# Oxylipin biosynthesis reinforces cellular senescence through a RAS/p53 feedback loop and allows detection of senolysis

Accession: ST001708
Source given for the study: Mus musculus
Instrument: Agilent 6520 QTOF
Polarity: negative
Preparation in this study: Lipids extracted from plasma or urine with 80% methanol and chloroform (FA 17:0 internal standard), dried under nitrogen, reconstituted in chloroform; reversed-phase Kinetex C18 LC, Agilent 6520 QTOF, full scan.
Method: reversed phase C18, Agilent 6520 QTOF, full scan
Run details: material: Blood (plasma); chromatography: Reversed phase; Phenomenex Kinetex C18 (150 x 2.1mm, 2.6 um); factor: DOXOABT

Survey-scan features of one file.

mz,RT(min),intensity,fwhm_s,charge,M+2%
135.077,28.32,1.5e3,9,-,-
151.109,28.32,1.5e3,18,-,-
313.219,28.32,1.3e3,8,-,-
719.593,28.34,2.9e3,12,-,-
1003.791,28.34,2.6e3,33,-,-
853.610,28.34,2.6e3,12,-,-
839.619,28.34,2.5e3,15,-,-
1049.796,28.34,2.0e3,21,-,-
881.654,28.34,2.0e3,9,-,-
855.596,28.34,2.0e3,15,-,-
894.706,28.34,1.9e3,19,-,-
834.681,28.34,1.9e3,5,-,-
1075.822,28.34,1.9e3,18,-,-
1137.843,28.34,1.7e3,38,-,-
966.728,28.34,1.5e3,9,-,-
509.430,28.36,2.7e3,23,-,-
903.735,28.36,2.2e3,42,-,-
620.585,28.36,2.2e3,38,-,-
411.331,28.36,2.1e3,21,-,-
817.680,28.36,1.9e3,23,-,-
1045.805,28.36,1.8e3,42,-,-
1135.845,28.36,1.7e3,27,-,-
480.450,28.36,1.5e3,18,-,-
1059.803,28.36,1.4e3,7,-,-
848.700,28.36,1.4e3,9,-,-
876.729,28.36,1.4e3,9,-,-
1029.798,28.36,1.3e3,15,-,-
527.399,28.36,1.3e3,9,-,-
423.393,28.37,2.8e3,39,-,-
607.517,28.37,2.5e3,60,-,-
595.504,28.37,1.9e3,9,-,-
947.751,28.37,1.8e3,13,-,-
929.677,28.37,1.7e3,7,-,-
663.575,28.39,3.1e3,12,-,-
963.758,28.39,3.0e3,19,-,-
837.640,28.39,2.9e3,10,-,-
769.394,28.39,2.7e3,30,-,-
893.721,28.39,2.6e3,21,-,-
709.554,28.39,2.6e3,7,-,-
933.713,28.39,2.5e3,17,-,-
